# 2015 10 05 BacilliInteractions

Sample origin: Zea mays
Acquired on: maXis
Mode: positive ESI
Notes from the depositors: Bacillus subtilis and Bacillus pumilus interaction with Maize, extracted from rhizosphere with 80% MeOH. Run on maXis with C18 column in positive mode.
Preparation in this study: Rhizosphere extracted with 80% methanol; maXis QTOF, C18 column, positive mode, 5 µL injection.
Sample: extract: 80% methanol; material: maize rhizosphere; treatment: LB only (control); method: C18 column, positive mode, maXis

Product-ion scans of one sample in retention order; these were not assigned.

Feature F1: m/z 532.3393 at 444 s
data = [(103.076,12),(124.082,7),(131.072,6),(143.095,7),(172.094,13),(181.081,6),(231.121,6),(254.098,7),(255.095,5),(286.005,6),(294.153,6),(314.202,9),(323.174,7),(343.219,7),(357.231,6),(365.230,6),(406.961,6),(425.312,6),(463.524,7),(477.123,6),(496.327,50),(496.828,22),(497.331,9),(501.454,6),(505.343,7),(517.144,6),(521.766,6),(532.339,100)]

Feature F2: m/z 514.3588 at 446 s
data = [(74.901,34),(102.068,37),(108.057,40),(115.079,35),(117.092,100),(134.023,35),(139.052,32),(157.135,34),(158.966,38),(175.136,78),(189.092,32),(198.872,33),(233.175,46),(255.157,71),(268.115,34),(273.147,38),(313.211,50),(355.227,34),(371.242,39),(386.075,36),(389.243,34),(391.249,36),(429.271,71),(452.326,33),(485.957,34),(487.321,32),(488.318,36),(505.339,38)]

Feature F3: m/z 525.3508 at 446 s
data = [(90.979,2),(98.923,2),(103.075,3),(117.090,6),(153.130,1),(175.127,2),(199.158,2),(210.080,2),(271.160,1),(278.072,2),(281.097,1),(281.171,1),(307.165,2),(313.198,2),(371.240,2),(389.251,3),(403.148,2),(430.284,2),(447.287,2),(487.327,2),(510.213,2),(517.510,2),(525.350,100)]

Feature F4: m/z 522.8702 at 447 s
data = [(117.091,100),(125.094,35),(131.045,34),(131.072,100),(132.081,51),(164.929,45),(172.101,53),(189.112,32),(194.104,31),(224.138,31),(232.134,42),(233.074,34),(233.176,60),(273.172,58),(274.184,32),(279.061,31),(291.218,54),(313.197,69),(349.175,37),(371.238,37),(389.249,56),(403.230,43),(429.283,44),(430.280,34),(447.298,34),(449.143,34),(505.331,36),(506.344,41)]

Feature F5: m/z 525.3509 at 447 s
data = [(63.088,1),(99.077,1),(117.091,2),(133.101,1),(137.027,1),(139.040,1),(139.082,2),(160.056,1),(172.096,3),(172.120,1),(174.092,1),(175.133,1),(211.111,1),(221.148,1),(233.173,1),(255.153,1),(313.196,2),(319.695,1),(331.210,2),(371.241,1),(389.258,3),(390.249,1),(475.110,1),(487.335,1),(522.338,2),(522.853,1),(525.349,100)]

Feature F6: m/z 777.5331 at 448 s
data = [(99.079,1),(100.083,1),(102.068,1),(103.036,1),(107.966,1),(123.116,1),(133.090,1),(157.127,1),(175.135,1),(256.988,1),(265.804,1),(299.069,1),(325.172,1),(341.178,1),(355.220,1),(380.839,1),(385.181,1),(403.024,1),(430.734,1),(474.577,1),(474.950,1),(547.201,1),(561.336,1),(590.336,1),(735.493,1),(742.046,1),(775.495,1),(777.532,100)]

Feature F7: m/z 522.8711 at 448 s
data = [(87.044,52),(99.079,49),(113.002,48),(117.094,88),(173.058,52),(175.134,92),(205.938,57),(233.181,100),(237.167,53),(262.029,48),(290.141,46),(307.170,67),(327.175,70),(371.235,75),(388.243,46),(457.283,54),(461.288,58),(487.318,63),(521.310,63)]

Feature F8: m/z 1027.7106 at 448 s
data = [(107.964,2),(115.078,1),(117.093,4),(135.000,1),(139.054,1),(161.127,1),(162.047,1),(175.135,3),(177.138,1),(186.111,1),(226.945,1),(233.175,3),(240.074,1),(251.153,1),(292.219,1),(297.966,1),(334.942,1),(467.965,1),(483.336,1),(509.038,1),(515.053,2),(520.091,1),(655.731,1),(880.631,1),(891.723,1),(942.462,2),(1001.678,1),(1027.710,100)]

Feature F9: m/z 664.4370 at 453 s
data = [(87.046,5),(89.062,9),(117.094,6),(129.092,5),(133.085,5),(146.095,6),(151.084,10),(164.927,7),(177.114,9),(179.104,7),(180.098,5),(201.093,5),(207.132,5),(210.115,6),(221.137,7),(233.126,5),(255.225,5),(301.169,7),(334.949,5),(433.258,7),(483.169,5),(518.735,6),(525.852,5),(542.346,6),(554.166,6),(622.027,12),(630.472,6),(664.437,100)]

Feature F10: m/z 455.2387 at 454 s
data = [(86.062,14),(95.083,11),(108.974,12),(135.084,12),(137.136,12),(138.066,31),(171.065,10),(173.055,10),(175.965,10),(177.163,10),(179.083,11),(180.918,10),(193.014,16),(204.252,11),(205.144,11),(205.199,11),(226.096,15),(229.103,11),(235.149,17),(245.174,11),(273.157,10),(285.199,11),(297.222,11),(344.023,11),(355.219,13),(383.205,11),(437.343,11),(455.241,100)]

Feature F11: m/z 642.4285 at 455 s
data = [(87.042,5),(89.058,4),(102.068,4),(107.089,5),(124.077,6),(132.071,5),(133.086,12),(135.104,4),(140.090,5),(149.083,4),(150.965,5),(166.855,5),(168.112,4),(177.109,6),(186.121,5),(187.115,5),(254.100,4),(257.127,5),(287.058,4),(341.215,4),(368.894,5),(393.158,4),(529.290,4),(587.378,4),(621.230,4),(621.409,4),(621.731,6),(642.421,100)]

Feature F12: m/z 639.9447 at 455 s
data = [(81.029,38),(89.060,76),(103.046,100),(124.097,41),(133.087,60),(138.029,46),(144.079,41),(157.124,35),(166.092,37),(168.108,63),(172.096,35),(177.111,77),(179.123,38),(210.119,42),(232.128,38),(233.183,68),(284.189,36),(299.258,35),(327.996,37),(337.198,38),(346.135,37),(387.197,37),(501.162,49),(508.190,38),(553.862,43),(563.374,56),(621.250,37),(622.872,37)]

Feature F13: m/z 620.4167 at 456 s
data = [(124.000,5),(125.994,8),(133.086,11),(267.939,6),(269.937,6),(289.942,6),(290.929,10),(291.938,9),(311.948,6),(329.956,5),(331.950,12),(333.948,4),(351.960,10),(353.955,5),(373.965,8),(393.972,26),(413.977,14),(415.974,10),(455.988,13),(457.989,7),(475.993,22),(477.989,37),(478.984,6),(540.007,100),(541.007,6),(558.014,39),(559.017,5),(620.408,51)]

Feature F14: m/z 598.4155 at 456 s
data = [(89.057,54),(99.079,53),(101.100,60),(103.038,43),(103.073,54),(115.072,44),(132.943,47),(135.088,47),(147.102,100),(155.149,47),(172.097,65),(175.130,61),(227.187,43),(237.162,44),(259.156,49),(270.280,46),(277.095,52),(285.172,47),(287.157,47),(307.099,44),(371.247,44),(391.163,47),(437.244,47),(469.238,49),(497.809,52),(544.478,47),(574.391,47),(579.412,52)]

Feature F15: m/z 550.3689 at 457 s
data = [(99.081,17),(107.967,15),(115.078,18),(117.092,30),(128.968,16),(131.072,100),(132.073,15),(133.087,34),(140.038,15),(144.075,23),(164.931,26),(172.099,21),(177.113,32),(240.083,25),(259.095,23),(261.151,21),(271.972,15),(279.174,15),(279.942,15),(334.145,15),(385.219,16),(403.236,31),(415.265,15),(447.294,22),(487.319,16),(519.323,23),(546.568,17),(548.335,26)]

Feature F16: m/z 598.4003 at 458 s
data = [(89.061,9),(102.070,4),(118.094,4),(124.082,4),(130.999,4),(133.086,6),(134.998,4),(135.083,4),(144.079,5),(147.100,8),(159.117,4),(161.099,4),(173.159,4),(187.137,5),(188.109,4),(190.094,4),(196.089,4),(205.148,4),(209.128,4),(220.173,4),(240.157,4),(250.023,4),(293.126,4),(337.863,4),(339.154,5),(399.833,4),(596.895,4),(598.394,100)]

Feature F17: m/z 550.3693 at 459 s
data = [(101.060,15),(102.069,18),(103.075,51),(109.103,18),(117.092,40),(131.071,100),(132.078,14),(133.085,26),(137.064,14),(147.121,17),(175.130,14),(177.077,14),(187.115,16),(189.112,18),(200.952,15),(203.113,15),(210.087,15),(233.171,16),(250.187,14),(327.173,21),(371.235,17),(403.232,28),(418.805,14),(430.073,15),(447.297,18),(516.362,18),(525.357,14),(548.024,14)]

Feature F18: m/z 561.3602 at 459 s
data = [(87.042,6),(103.076,12),(105.068,5),(109.065,6),(117.090,6),(131.004,7),(131.071,16),(133.090,6),(143.099,5),(161.112,5),(175.135,6),(183.115,7),(194.073,5),(217.080,7),(230.055,5),(231.112,7),(254.101,10),(307.081,5),(312.839,5),(313.203,5),(397.721,6),(425.214,8),(525.345,60),(525.851,46),(525.902,8),(526.355,19),(543.338,5),(561.356,100)]

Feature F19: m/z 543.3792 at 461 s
data = [(87.046,26),(89.059,26),(116.076,27),(117.091,100),(118.100,23),(124.120,26),(124.941,25),(153.105,27),(175.133,74),(176.134,32),(186.114,35),(187.109,24),(206.003,24),(232.104,26),(233.176,35),(268.122,27),(273.220,56),(331.210,49),(332.207,23),(371.238,58),(389.251,24),(390.257,23),(429.286,26),(447.296,67),(479.257,23),(503.326,26),(505.330,26),(506.338,23)]

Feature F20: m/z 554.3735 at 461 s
data = [(90.977,2),(99.084,1),(102.068,1),(107.966,2),(115.023,1),(117.091,4),(131.073,1),(172.098,2),(175.132,3),(186.116,2),(189.125,1),(203.091,1),(203.111,1),(233.177,2),(245.156,2),(264.115,2),(334.087,1),(371.238,2),(375.222,2),(385.243,1),(389.250,2),(413.096,2),(423.322,1),(447.287,1),(542.314,1),(545.355,2),(546.243,2),(554.370,100)]

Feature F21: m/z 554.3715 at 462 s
data = [(116.928,1),(117.092,2),(165.121,1),(175.135,2),(177.113,1),(199.155,1),(222.145,1),(233.180,1),(241.203,1),(255.157,2),(267.122,1),(313.202,1),(368.154,1),(389.257,4),(429.278,1),(441.382,1),(447.288,1),(533.346,1),(545.370,2),(546.726,2),(551.439,1),(554.370,100)]

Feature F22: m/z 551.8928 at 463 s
data = [(103.097,21),(107.089,20),(115.963,20),(117.091,100),(131.068,70),(133.087,18),(175.132,64),(186.122,25),(188.101,16),(193.113,16),(196.987,16),(201.107,18),(233.178,49),(249.116,16),(255.158,21),(281.170,16),(314.201,21),(371.247,31),(389.256,22),(389.340,17),(392.828,19),(429.288,28),(466.241,18),(487.329,23),(513.274,17)]

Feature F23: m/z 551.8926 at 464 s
data = [(117.093,100),(131.069,32),(133.086,30),(141.019,28),(146.090,28),(149.083,31),(172.098,51),(175.136,50),(176.939,29),(186.138,34),(194.126,34),(233.172,57),(313.196,47),(331.207,34),(353.670,29),(389.249,45),(429.275,54),(487.322,29),(505.340,41),(525.378,28),(545.372,41),(546.371,35),(549.333,34)]

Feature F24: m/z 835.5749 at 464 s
data = [(117.090,1),(124.078,1),(144.079,1),(155.100,1),(157.122,3),(158.130,1),(159.127,1),(172.107,1),(176.147,1),(186.119,1),(205.037,1),(212.098,1),(231.947,1),(311.164,1),(332.247,1),(373.257,1),(401.107,1),(445.788,1),(451.219,1),(474.118,1),(504.866,1),(750.982,1),(791.020,1),(793.515,1),(831.607,1),(832.522,1),(833.029,2),(835.574,100)]

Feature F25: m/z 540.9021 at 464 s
data = [(97.067,14),(117.090,100),(118.096,27),(121.071,20),(157.117,19),(172.100,22),(175.134,24),(197.112,18),(254.099,15),(265.092,13),(267.128,12),(313.204,15),(331.223,19),(332.214,15),(335.029,13),(371.240,16),(372.252,14),(387.236,15),(389.251,23),(423.040,15),(429.285,53),(430.291,15),(447.284,16),(451.236,15),(487.317,13),(503.319,20),(505.335,23)]

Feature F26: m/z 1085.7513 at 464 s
data = [(99.079,2),(107.969,3),(115.072,3),(117.091,6),(117.109,4),(133.087,3),(155.102,3),(162.054,3),(175.133,4),(209.097,2),(231.109,3),(268.127,3),(281.161,2),(286.735,2),(291.227,5),(309.172,2),(344.229,3),(352.396,3),(407.298,2),(409.275,3),(518.764,3),(524.380,3),(636.843,3),(685.498,2),(720.087,3),(900.680,3),(1081.793,4),(1085.752,100)]

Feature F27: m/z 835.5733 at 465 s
data = [(87.041,1),(101.098,1),(102.072,1),(157.099,1),(157.123,1),(181.124,1),(194.822,1),(199.122,1),(226.995,1),(233.922,1),(243.161,1),(252.131,1),(261.151,1),(269.131,1),(392.855,1),(427.085,1),(566.317,1),(573.369,1),(691.555,1),(760.448,1),(790.113,1),(794.527,1),(813.362,1),(815.183,1),(832.536,1),(833.031,1),(833.539,1),(835.575,100)]

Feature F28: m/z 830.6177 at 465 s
data = [(80.053,16),(81.075,9),(87.079,9),(99.078,26),(101.098,15),(115.073,27),(116.079,10),(117.095,9),(118.101,9),(123.947,14),(133.084,16),(144.076,11),(157.122,100),(158.126,18),(159.143,9),(171.104,13),(175.140,12),(187.096,10),(191.143,9),(193.146,9),(208.120,9),(215.164,38),(273.206,16),(274.207,11),(281.164,9),(391.135,10),(788.877,15),(830.612,44)]

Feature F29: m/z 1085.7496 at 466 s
data = [(99.083,5),(118.091,4),(149.105,3),(172.102,4),(173.084,5),(175.131,8),(241.169,4),(254.102,7),(270.980,4),(279.197,3),(372.205,4),(439.167,4),(469.376,5),(474.144,3),(480.381,5),(480.708,4),(506.927,4),(687.357,4),(694.475,4),(695.277,3),(760.360,4),(902.955,4),(941.436,3),(1000.671,4),(1025.725,5),(1078.923,4),(1082.827,4),(1085.750,100)]

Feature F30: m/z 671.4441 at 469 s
data = [(80.058,4),(88.939,3),(89.058,6),(102.068,4),(103.041,3),(117.098,3),(131.068,5),(133.087,10),(144.076,8),(146.096,5),(152.157,4),(157.077,3),(158.093,6),(161.099,3),(177.113,13),(193.114,4),(224.013,3),(232.128,3),(235.155,4),(236.154,3),(239.061,3),(250.177,3),(257.134,4),(333.185,4),(392.241,4),(664.106,3),(668.421,3),(671.443,100)]

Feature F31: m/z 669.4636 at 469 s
data = [(82.944,26),(87.047,29),(87.063,32),(102.072,53),(103.038,40),(111.080,31),(117.091,34),(120.990,25),(131.104,21),(133.085,89),(144.075,26),(146.107,31),(158.093,26),(165.078,22),(177.112,100),(178.114,23),(215.120,22),(221.134,24),(225.172,21),(255.157,25),(271.116,32),(280.840,22),(283.944,32),(284.142,23),(347.169,22),(400.263,22),(601.845,23),(622.381,22)]

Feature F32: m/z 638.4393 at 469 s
data = [(89.059,27),(102.067,17),(103.075,11),(129.090,10),(132.082,9),(132.991,8),(133.086,100),(134.088,27),(135.104,10),(144.079,10),(146.093,11),(164.932,9),(168.111,9),(179.091,8),(191.128,25),(203.914,10),(217.148,8),(233.169,12),(249.173,10),(255.163,10),(331.190,8),(332.233,13),(347.215,15),(374.056,9),(412.244,9),(475.300,11),(564.340,8),(636.392,10)]

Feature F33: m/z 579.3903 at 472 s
data = [(103.077,29),(111.118,11),(117.089,18),(130.086,10),(131.071,100),(132.072,14),(166.088,10),(168.111,11),(172.097,11),(173.099,11),(201.161,10),(209.109,17),(223.142,19),(233.174,15),(247.154,13),(255.159,10),(285.189,12),(286.123,11),(295.213,10),(303.186,19),(313.212,11),(385.228,12),(403.236,16),(430.280,16),(487.325,17),(500.185,10),(577.353,15),(577.711,12)]

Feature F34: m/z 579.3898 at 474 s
data = [(89.063,11),(98.984,11),(101.060,13),(103.074,43),(117.090,21),(124.082,13),(131.070,100),(137.109,11),(143.066,10),(146.090,24),(156.957,12),(161.114,11),(162.052,11),(188.107,15),(223.888,14),(233.177,13),(241.159,11),(249.090,11),(297.099,13),(305.116,11),(313.204,14),(327.177,33),(345.185,15),(346.204,17),(349.179,15),(403.226,14),(445.175,11),(459.193,11)]

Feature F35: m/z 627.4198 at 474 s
data = [(89.060,8),(102.068,7),(103.045,7),(107.966,6),(109.107,6),(117.093,6),(124.081,11),(133.087,18),(144.075,11),(153.133,6),(175.144,6),(177.016,6),(177.115,8),(205.144,9),(253.136,7),(305.154,6),(349.191,8),(361.212,6),(379.242,6),(380.253,6),(393.203,9),(419.261,7),(438.284,7),(547.335,6),(606.722,6),(624.031,18),(625.413,9),(627.418,100)]

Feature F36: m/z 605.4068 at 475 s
data = [(73.027,4),(80.054,3),(103.076,11),(109.103,4),(117.091,3),(124.080,5),(131.083,4),(133.085,5),(135.112,5),(145.103,3),(147.101,4),(159.114,3),(161.120,6),(166.089,5),(168.106,3),(169.164,3),(173.120,3),(193.111,4),(240.041,5),(285.074,4),(371.239,3),(448.284,3),(476.293,3),(491.317,3),(566.487,3),(588.984,3),(602.411,3),(605.402,100)]

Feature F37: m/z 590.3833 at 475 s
data = [(87.046,5),(97.063,5),(102.068,7),(103.073,13),(117.093,9),(124.081,5),(131.070,30),(133.085,6),(146.091,5),(161.117,6),(172.102,6),(189.114,6),(204.053,5),(221.133,5),(230.117,5),(232.123,6),(273.226,6),(301.298,6),(375.230,7),(409.345,6),(467.337,5),(483.187,6),(503.316,5),(554.370,51),(554.873,21),(555.372,10),(570.477,5),(590.381,100)]

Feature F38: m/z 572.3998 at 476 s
data = [(117.092,100),(118.096,18),(125.074,12),(133.983,12),(139.080,12),(141.132,12),(144.079,14),(146.096,13),(168.994,13),(175.133,31),(219.127,12),(221.139,26),(232.131,12),(233.176,19),(249.191,13),(285.184,12),(313.197,37),(314.197,14),(387.248,13),(389.252,14),(393.257,13),(395.270,11),(445.271,11),(447.294,20),(474.074,13),(487.325,20),(503.160,17),(545.367,12)]

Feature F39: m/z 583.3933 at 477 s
data = [(103.076,2),(117.090,3),(158.094,2),(172.103,2),(175.139,2),(197.124,1),(197.993,1),(206.137,1),(232.146,1),(254.099,2),(269.150,1),(331.212,2),(332.211,2),(363.247,1),(371.237,2),(372.234,2),(389.251,1),(447.292,2),(546.178,1),(555.674,1),(558.016,5),(580.889,1),(581.379,1),(583.390,100)]

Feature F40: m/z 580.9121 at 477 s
data = [(87.063,32),(102.070,27),(115.075,29),(117.091,100),(118.097,26),(124.080,24),(131.072,30),(133.089,62),(168.111,25),(172.099,34),(175.132,51),(177.113,33),(233.172,31),(255.154,32),(313.201,28),(331.206,34),(363.244,24),(371.241,27),(385.212,26),(487.326,29),(503.348,27),(505.344,25),(545.361,49),(577.490,32),(579.339,24),(579.351,36)]

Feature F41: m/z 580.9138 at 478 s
data = [(80.054,20),(87.047,21),(103.078,33),(115.078,28),(117.091,100),(124.078,23),(133.085,23),(146.092,42),(166.092,21),(175.137,56),(177.113,21),(233.173,52),(255.157,26),(291.217,25),(313.197,51),(314.207,20),(319.201,22),(389.249,20),(429.283,28),(447.291,33),(487.325,20),(505.332,27),(530.572,23),(563.374,21),(563.491,20),(579.350,26)]

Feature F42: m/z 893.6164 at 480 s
data = [(66.040,1),(89.060,1),(102.064,1),(111.072,1),(116.066,1),(133.087,2),(142.091,2),(144.076,3),(157.124,2),(158.127,2),(166.094,2),(175.130,1),(177.116,2),(188.106,2),(199.124,1),(210.119,1),(302.683,1),(305.679,1),(439.063,1),(481.270,1),(519.339,1),(624.386,2),(694.921,1),(862.109,2),(880.560,1),(891.059,1),(891.681,1),(893.616,100)]

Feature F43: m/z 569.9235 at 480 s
data = [(117.091,100),(118.092,14),(121.108,20),(124.080,28),(135.110,16),(144.076,16),(146.094,14),(166.090,26),(168.111,17),(175.133,34),(213.121,17),(233.175,14),(254.097,18),(255.156,24),(269.248,18),(273.174,19),(313.197,28),(314.195,17),(371.237,48),(380.253,14),(389.250,23),(429.283,19),(439.346,18),(445.286,14),(447.296,21),(487.321,15),(505.337,20),(567.351,16)]

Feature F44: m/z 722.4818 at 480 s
data = [(80.055,3),(83.867,3),(89.060,6),(102.067,5),(117.090,4),(125.087,3),(127.059,3),(133.085,13),(134.092,3),(144.079,3),(146.094,4),(151.088,10),(153.109,3),(162.105,4),(166.089,6),(175.096,3),(177.112,8),(180.112,8),(188.103,5),(190.117,3),(210.113,3),(221.139,4),(267.174,3),(301.165,4),(313.203,4),(719.123,6),(719.462,4),(722.476,100)]

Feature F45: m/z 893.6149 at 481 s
data = [(81.075,1),(115.076,2),(117.091,2),(144.079,2),(157.123,2),(166.089,1),(177.113,1),(178.121,1),(188.099,1),(190.125,1),(268.117,1),(275.070,1),(291.210,1),(299.128,1),(334.189,1),(351.276,1),(365.831,1),(371.228,1),(503.446,1),(533.374,1),(603.441,1),(680.844,1),(877.866,1),(878.408,1),(889.655,1),(890.569,1),(891.721,1),(893.616,100)]

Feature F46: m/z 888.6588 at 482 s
data = [(99.081,35),(115.075,55),(117.089,36),(124.083,14),(131.036,10),(133.084,11),(157.122,100),(172.099,11),(175.134,18),(186.113,12),(215.167,24),(216.163,16),(218.024,10),(233.174,12),(234.179,14),(244.167,11),(268.106,12),(273.207,24),(294.169,12),(313.913,10),(344.222,12),(373.245,22),(639.223,10),(871.620,16),(884.056,12),(884.587,24),(885.086,20),(888.660,62)]

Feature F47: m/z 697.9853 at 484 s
data = [(89.058,30),(102.067,25),(107.968,17),(133.086,53),(134.091,25),(135.114,16),(143.073,19),(144.078,36),(155.105,17),(173.099,26),(176.126,16),(177.113,100),(178.117,29),(188.110,35),(190.117,28),(199.130,24),(210.114,39),(235.153,25),(254.101,19),(257.135,20),(270.152,16),(373.220,16),(385.220,25),(395.713,17),(406.722,17),(447.287,20),(583.410,17),(694.922,17)]

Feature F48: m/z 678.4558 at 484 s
data = [(87.050,4),(89.059,4),(117.091,5),(131.109,3),(133.085,22),(134.093,4),(144.077,4),(146.094,4),(152.071,4),(155.101,7),(164.927,3),(172.098,4),(177.111,9),(188.104,12),(191.130,4),(204.022,4),(254.143,5),(305.148,4),(327.171,3),(347.201,4),(351.247,4),(389.251,4),(405.242,4),(635.123,3),(675.090,5),(675.432,7),(676.430,4),(678.452,100)]

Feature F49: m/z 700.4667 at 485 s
data = [(89.061,10),(115.077,6),(117.095,11),(124.081,20),(131.077,9),(133.086,32),(140.100,7),(144.078,19),(146.094,11),(158.105,8),(166.090,9),(172.097,6),(175.100,12),(175.140,7),(177.113,22),(188.104,11),(190.122,6),(199.127,6),(210.113,11),(221.146,8),(254.103,12),(274.174,14),(309.183,7),(564.378,9),(595.419,7),(609.871,8),(697.397,9),(700.462,100)]

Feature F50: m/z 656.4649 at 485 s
data = [(87.063,17),(89.060,38),(101.061,18),(102.067,100),(103.042,20),(111.074,16),(117.091,39),(124.080,23),(133.087,55),(146.093,26),(147.105,49),(155.092,17),(166.088,17),(167.094,17),(172.094,25),(175.131,23),(188.104,26),(191.126,21),(211.108,18),(219.121,17),(233.174,19),(238.128,16),(244.182,17),(254.095,17),(271.143,17),(361.223,22),(389.219,17),(621.407,17)]

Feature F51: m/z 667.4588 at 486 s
data = [(89.059,19),(102.066,34),(117.092,23),(124.080,13),(133.086,100),(144.077,51),(146.094,45),(147.100,12),(153.103,12),(158.089,14),(166.089,16),(168.109,13),(177.112,14),(188.103,35),(191.126,29),(210.111,33),(221.139,16),(232.133,21),(254.154,12),(263.156,13),(445.286,14),(471.261,12),(496.316,17),(496.816,12),(663.933,17),(664.433,14),(665.424,13),(665.927,13)]
